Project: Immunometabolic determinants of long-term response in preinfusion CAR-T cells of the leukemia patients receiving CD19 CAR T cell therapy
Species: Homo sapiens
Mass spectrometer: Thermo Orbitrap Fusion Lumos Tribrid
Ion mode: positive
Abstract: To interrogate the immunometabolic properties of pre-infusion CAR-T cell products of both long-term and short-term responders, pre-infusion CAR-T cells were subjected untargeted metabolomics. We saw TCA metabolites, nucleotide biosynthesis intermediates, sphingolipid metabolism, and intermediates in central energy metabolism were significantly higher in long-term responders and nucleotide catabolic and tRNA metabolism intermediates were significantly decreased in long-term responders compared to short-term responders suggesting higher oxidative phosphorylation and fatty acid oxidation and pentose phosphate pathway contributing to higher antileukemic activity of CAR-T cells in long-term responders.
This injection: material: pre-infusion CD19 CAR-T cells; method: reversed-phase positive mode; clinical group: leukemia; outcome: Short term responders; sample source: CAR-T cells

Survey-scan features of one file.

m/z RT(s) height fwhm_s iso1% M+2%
710.1395 73 8.2e5 3 - -
149.0449 73 6.5e5 186 - -
139.0753 73 5.4e5 135 - -
647.1114 73 5.2e5 2 - -
476.1437 73 4.6e5 2 - -
198.0874 73 4.6e5 3 - -
157.0859 73 2.9e5 38 - -
171.1015 73 2.8e5 65 - -
225.0160 73 2.6e5 4 - -
669.0932 73 2.1e5 2 - -
362.0156 73 1.9e5 4 - -
362.0976 74 1.5e6 3 - -
261.0371 74 1.3e6 4 - -
289.0919 74 1.3e6 3 - -
342.1395 74 1.3e6 3 - -
765.1801 74 1.2e6 3 24 33
827.1803 74 1.1e6 4 28 -
275.9928 74 9.9e5 4 - -
427.0761 74 9.5e5 4 - -
200.0442 74 9.1e5 3 - -
367.0816 74 8.6e5 3 - -
180.0868 74 8.2e5 4 - -
388.1814 74 7.6e5 4 - -
109.0283 74 6.9e5 3 - -
495.0199 74 6.9e5 4 - -
533.1553 74 6.9e5 2 - -
198.0972 74 6.4e5 3 - -
370.0831 74 6.2e5 2 - -
387.0403 74 5.9e5 4 - -
396.0349 74 5.7e5 4 - -
433.0197 74 5.7e5 4 - -
163.0600 74 5.0e5 4 - -
369.0293 74 4.9e5 4 - -
113.0709 74 4.8e5 192 - -
258.1102 74 4.6e5 5 - -
307.1027 74 4.3e5 3 - -
387.0878 74 4.1e5 2 - -
271.0814 74 4.1e5 4 - -
411.0984 74 4.1e5 4 - -
259.0813 74 4.0e5 3 - -
783.2169 74 3.9e5 2 - -
128.0423 74 3.6e5 4 - -
195.1380 74 3.4e5 179 - -
123.1168 74 3.4e5 51 - -
397.0423 74 3.3e5 3 - -
559.0948 74 3.2e5 3 - -
443.0486 74 3.0e5 4 - -
431.0721 74 2.8e5 3 - -
463.0697 74 2.8e5 4 - -
211.5521 74 2.8e5 3 - -
821.1626 74 2.7e5 3 - -
501.0386 74 2.6e5 5 - -
349.0711 74 2.6e5 2 - -
266.9983 74 2.3e5 21 - -
149.0598 74 2.2e5 36 - -
362.5995 74 2.0e5 2 - -
435.0174 74 2.0e5 4 - -
138.0661 74 1.8e5 32 - -
723.2176 74 1.7e5 3 - -
191.0389 74 5.8e5 4 - -
479.0473 74 5.8e5 5 - -
178.2869 74 3.3e5 5 - -
143.0703 74 2.7e5 182 - -
147.1129 74 2.6e5 35 - -
199.0250 74 2.6e5 2 - -
720.0945 74 2.3e5 2 - -
302.0586 74 1.7e5 4 - -
113.1072 75 8.4e5 20 - -
113.0345 75 8.3e5 12 - -
124.0393 75 7.6e5 8 - -
139.9821 75 6.0e5 9 - -
204.0866 75 5.2e5 5 - -
486.0678 75 4.0e5 5 - -
157.0608 75 3.4e5 39 - -
115.0753 75 3.2e5 171 - -
129.0909 75 3.1e5 34 - -
972.1863 75 2.7e5 4 - -
175.1077 75 1.8e5 15 - -
112.0756 75 1.7e5 122 - -
608.0890 75 1.5e6 7 23 7
426.9914 75 8.6e5 5 - -
135.9453 75 7.2e5 11 - -
139.0501 75 4.9e5 22 - -
138.0549 75 4.7e5 28 - -
125.0597 75 3.4e5 165 - -
274.0923 75 3.4e5 11 - -
405.0094 75 3.0e5 17 - -
143.1067 75 2.9e5 101 - -
667.0829 75 2.7e5 4 - -
532.1875 75 2.5e5 2 - -
661.0006 75 2.2e5 8 41 -
144.0849 75 1.8e5 29 - -
632.0469 75 1.7e5 5 - -
174.0332 76 4.8e5 2 - -
549.9719 76 3.3e5 4 - -
186.0763 76 2.6e5 12 - -
140.0704 76 1.8e5 12 - -
577.9667 76 1.7e5 4 - -
652.0528 77 1.1e6 5 27 -
137.0708 77 2.4e5 19 - -
207.0530 77 1.8e5 3 - -
159.9691 77 6.0e5 16 - -
164.9299 77 4.0e5 7 - -
674.0344 77 3.8e5 4 - -
176.9722 77 2.6e5 8 - -
143.9969 77 2.4e5 7 - -
122.0713 77 2.1e5 3 - -
382.8657 78 3.2e5 9 - -
127.0389 78 9.4e5 2 - -
172.9770 78 4.0e5 10 - -
149.9611 78 3.0e5 10 - -
582.0609 79 1.5e6 6 18 -
142.9481 79 6.8e5 10 - -
262.9070 79 4.5e5 9 - -
604.0433 79 4.4e5 6 - -
153.9978 79 2.8e5 11 - -
177.9562 79 2.2e5 25 - -
113.1072 80 7.5e5 3 - -
154.9819 80 2.1e5 6 - -
172.9923 80 1.8e5 9 - -
130.9818 81 3.7e5 12 - -
157.0107 81 7.9e5 4 - -
178.9928 81 2.6e5 4 - -
124.0393 82 7.7e5 8 - -
114.0549 82 6.9e5 6 - -
118.9426 82 6.8e5 15 - -
137.1324 82 1.1e6 8 - -
127.0389 82 9.5e5 7 - -
201.0159 82 2.8e5 5 - -
183.1745 82 2.3e5 130 - -
219.0975 82 1.9e5 3 - -
141.0658 83 1.1e6 39 - -
136.9531 83 2.8e5 22 - -
246.2330 83 1.9e5 10 - -
227.2191 84 4.5e5 39 - -
158.9767 84 1.8e5 13 - -
184.9696 84 1.7e5 25 - -
140.0704 85 1.8e5 5 - -
135.9453 85 8.6e5 8 - -
369.0074 86 1.3e6 5 8 -
130.0498 86 8.7e5 2 - -
466.9840 86 4.7e5 6 - -
378.9621 86 3.4e5 4 - -
213.0159 86 2.6e5 5 - -
813.0000 86 1.9e5 2 - -
460.9672 86 1.8e5 4 - -
118.9426 87 7.9e5 12 - -
693.0428 87 7.6e5 4 31 -
174.0387 87 6.6e5 3 - -
115.0865 87 5.6e5 91 - -
163.9402 87 5.2e5 26 - -
381.0006 87 3.0e5 3 - -
362.9997 87 2.7e5 4 - -
227.0662 87 2.6e5 4 - -
476.9390 87 2.5e5 4 - -
715.0252 87 2.2e5 3 - -
687.0283 87 2.2e5 2 - -
702.9976 87 2.0e5 2 - -
371.0657 87 1.9e5 15 - -
1017.0776 87 1.9e5 2 - -
404.9811 87 1.8e5 3 - -
113.0345 87 9.6e5 54 - -
124.0393 87 7.8e5 3 - -
131.0523 87 3.7e5 38 - -
423.9603 87 3.4e5 4 - -
445.0021 87 2.8e5 5 - -
126.1364 87 2.3e5 17 - -
277.1031 88 1.4e6 3 - -
135.9453 88 8.1e5 7 - -
126.0550 88 7.3e5 22 - -
109.1011 88 4.9e5 30 - -
139.1117 88 4.3e5 185 - -
488.9661 88 2.5e5 6 - -
127.0865 88 6.2e5 39 - -
371.1236 88 3.4e5 16 - -
181.1224 88 2.3e5 36 - -
140.0705 88 1.9e5 10 - -
338.1452 89 8.7e5 5 14 -
224.0683 89 3.0e5 12 - -
112.0505 89 1.4e6 4 - -
244.0929 89 9.0e5 3 - -
201.1234 89 3.3e5 211 - -
256.1041 89 2.1e5 3 - -
254.0885 89 2.0e5 3 - -
274.0924 89 1.8e5 4 - -
213.0304 90 8.1e5 5 - -
266.0748 90 7.5e5 3 - -
170.1003 90 6.8e5 3 - -
178.2835 90 5.7e5 6 - -
129.1022 90 4.0e5 81 - -
226.0607 90 2.6e5 4 - -
201.0696 90 2.0e5 12 - -
127.1334 91 9.8e5 3 - -
484.2474 91 3.1e5 3 - -
158.0811 91 2.2e5 130 - -
179.0705 91 1.8e5 14 - -
262.9068 91 1.7e5 4 - -
210.0888 91 2.1e5 3 - -
127.0388 92 9.6e5 12 - -
242.5620 92 7.8e5 3 25 -
462.1468 92 2.9e5 80 - -
162.0760 92 1.3e6 3 - -
484.1168 92 1.2e6 3 - -
392.0344 92 9.1e5 3 - -
446.9878 92 4.2e5 2 - -
739.0973 92 3.7e5 2 - -
490.0118 92 2.6e5 2 - -
499.9667 92 2.5e5 4 - -
165.0658 92 2.2e5 129 - -
146.1176 92 2.0e5 10 - -
160.1332 92 1.8e5 3 - -
437.9663 92 1.7e5 4 - -
717.1152 93 1.2e6 3 - -
358.1041 93 8.0e5 3 - -
1042.1952 93 7.0e5 2 62 -
178.2854 93 6.3e5 3 - -
146.0924 93 4.8e5 3 - -
428.0084 93 3.0e5 3 - -
401.9896 93 2.8e5 3 - -
418.0346 93 2.5e5 4 - -
410.0447 93 2.3e5 2 - -
153.9559 93 1.8e5 5 - -
174.1489 93 8.5e5 3 - -
139.0501 93 7.1e5 9 - -
157.0351 93 7.1e5 2 - -
173.0920 93 5.3e5 192 - -
1058.1898 93 5.1e5 2 63 -
153.0408 93 3.9e5 3 - -
119.0352 93 3.6e5 4 - -
174.9915 93 3.3e5 3 - -
332.5620 93 3.1e5 3 - -
333.0612 93 2.6e5 4 - -
168.0655 93 2.5e5 6 - -
153.0139 93 2.2e5 3 - -
258.1788 93 2.0e5 3 - -
150.0550 93 2.0e5 10 - -
203.1025 93 1.8e5 4 - -
242.6424 93 1.7e5 2 - -
727.1229 94 9.0e5 3 27 -
697.1005 94 5.5e5 2 - -
718.0992 94 5.3e5 3 - -
733.1108 94 4.8e5 4 - -
542.0687 94 3.8e5 4 - -
664.1163 94 3.6e5 3 - -
130.0862 94 2.9e5 4 - -
133.0308 94 2.8e5 2 - -
178.9461 94 2.5e5 3 - -
224.0683 94 2.4e5 6 - -
170.9767 94 2.4e5 4 - -
207.0435 94 2.1e5 2 - -
162.9737 94 2.1e5 3 - -
255.2320 94 2.0e5 35 - -
189.1234 94 1.8e5 5 - -
365.0493 94 1.7e5 4 - -
386.0472 95 1.5e6 6 13 -
371.0365 95 1.2e6 5 14 -
146.0271 95 5.2e5 3 - -
734.0941 95 3.1e5 3 32 -
133.0076 95 2.4e5 4 - -
273.0844 95 2.2e5 3 - -
755.0925 95 1.9e5 4 - -
150.0584 95 1.5e6 4 - -
330.0732 95 7.2e5 4 - -
133.0317 95 7.1e5 2 - -
138.0427 95 4.4e5 4 - -
295.0665 96 8.8e5 3 - -
102.1277 96 7.2e5 6 - -
155.0815 96 6.1e5 206 - -
175.0017 96 2.8e5 5 - -
135.0804 96 2.0e5 138 - -
408.0293 96 1.9e5 6 - -
113.9636 96 9.0e5 29 - -
114.9713 96 2.3e5 20 - -
251.0697 96 2.0e5 4 - -
113.1072 97 6.6e5 3 - -
139.9821 98 1.1e6 31 - -
130.0079 98 6.5e5 69 - -
186.9564 98 4.3e5 8 - -
122.0193 98 3.2e5 33 - -
130.9663 98 2.5e5 24 - -
141.0658 99 8.7e5 2 - -
126.0550 99 7.0e5 10 - -
120.0236 99 4.4e5 23 - -
182.9853 99 3.2e5 15 - -
148.0186 99 2.1e5 26 - -
113.9636 99 1.1e6 29 - -
128.9507 99 3.9e5 14 - -
128.0192 99 2.7e5 67 - -
193.9301 99 1.8e5 8 - -
269.2484 100 4.0e5 117 - -
172.0184 100 2.0e5 20 - -
150.0143 100 2.4e5 35 - -
131.0304 101 5.2e5 3 - -
303.9580 102 2.7e5 10 - -
406.1457 102 1.7e5 4 - -
447.0299 103 1.3e6 5 12 -
241.0234 103 9.8e5 8 10 -
402.0331 103 7.8e5 5 - -
431.0585 103 5.0e5 5 - -
281.0118 103 2.9e5 8 - -
112.0139 103 2.6e5 6 - -
224.0683 103 2.6e5 6 - -
437.0754 103 2.4e5 6 - -
216.0329 103 2.4e5 5 - -
340.0026 103 2.4e5 8 - -
428.0366 103 2.3e5 15 - -
348.9557 103 2.2e5 9 - -
265.0343 103 2.2e5 6 - -
459.0577 103 2.0e5 6 - -
417.0696 103 1.5e6 5 17 6
197.0594 103 1.5e6 5 8 -
141.0151 103 1.3e6 5 - -
132.0370 103 1.2e6 6 - -
131.0307 103 1.1e6 5 - -
151.0540 103 6.7e5 5 - -
160.0319 103 6.6e5 6 - -
292.0054 103 6.3e5 6 - -
235.0154 103 6.2e5 7 - -
218.0351 103 6.0e5 6 - -
437.0281 103 5.6e5 5 - -
267.0230 103 4.8e5 6 - -
247.0076 103 4.8e5 6 - -
130.0245 103 4.6e5 6 - -
113.0202 103 4.0e5 6 - -
529.0352 103 3.3e5 5 - -
114.0265 103 3.1e5 6 - -
142.0214 103 2.8e5 5 - -
627.1101 103 2.5e5 4 - -
205.9809 103 2.4e5 7 - -
296.9842 103 2.4e5 6 - -
439.0514 103 2.2e5 6 - -
459.0100 103 1.9e5 5 - -
150.0477 103 1.9e5 6 - -
415.0804 103 1.8e5 5 - -
179.0489 104 1.5e6 6 6 -
415.0935 104 8.4e5 5 18 -
124.0393 104 7.6e5 7 - -
140.0088 104 5.8e5 6 - -
133.0433 104 3.8e5 4 - -
223.9916 104 2.6e5 8 - -
259.0342 104 2.2e5 7 - -
469.0126 104 2.0e5 5 - -
424.0152 104 1.9e5 5 - -
545.0072 104 1.9e5 5 - -
444.0289 104 1.8e5 7 - -
129.0182 104 3.0e5 8 - -
213.0798 104 2.9e5 5 - -
137.0709 104 2.3e5 28 - -
295.9764 105 8.4e5 8 - -
127.0389 105 8.2e5 4 - -
405.2092 105 2.1e5 6 - -
129.0658 106 6.5e5 12 - -
332.9832 106 1.9e5 9 - -
215.0162 106 1.2e6 6 - -
137.1324 106 9.7e5 5 - -
124.0393 107 7.7e5 4 - -
114.0549 107 6.8e5 16 - -
210.0609 107 4.2e5 7 - -
139.0025 107 1.8e5 8 - -
113.1072 107 8.2e5 11 - -
126.0549 107 6.9e5 7 - -
138.0549 107 3.5e5 140 - -
141.0658 108 9.7e5 11 - -
127.0389 108 9.5e5 3 9 -
126.0549 110 7.5e5 4 - -
137.1324 110 1.2e6 4 - -
118.9426 110 7.5e5 8 - -
211.1329 110 1.7e5 12 - -
135.9453 111 7.1e5 6 - -
386.0471 111 6.3e5 6 - -
113.1072 112 8.3e5 5 - -
204.1229 112 4.5e5 6 - -
114.0549 112 6.3e5 8 - -
126.1364 113 1.3e6 5 - -
150.0584 114 4.8e5 5 - -
123.1168 114 3.3e5 11 - -
127.0389 114 8.8e5 4 - -
371.0367 114 4.7e5 5 - -
137.0709 114 2.4e5 28 - -
286.0095 114 1.9e5 18 - -
137.1324 116 1.2e6 8 - -
113.1072 116 7.2e5 4 - -
108.0444 116 2.2e5 102 - -
159.0652 116 2.4e5 179 - -
135.9453 117 9.1e5 5 - -
179.1068 117 1.7e5 48 - -
124.0586 117 6.2e5 3 - -
139.0501 117 4.8e5 27 - -
330.0730 117 2.5e5 5 - -
126.0549 118 7.8e5 53 - -
127.0389 119 9.8e5 3 - -
135.9453 119 8.8e5 7 - -
126.1364 119 1.1e6 3 - -
118.9426 119 9.7e5 12 - -
124.0393 119 8.6e5 23 - -
131.0522 119 3.5e5 3 - -
200.9723 119 3.4e5 170 - -
145.0680 121 4.4e5 132 - -
122.0600 121 2.1e5 166 - -
127.0389 121 9.5e5 6 - -
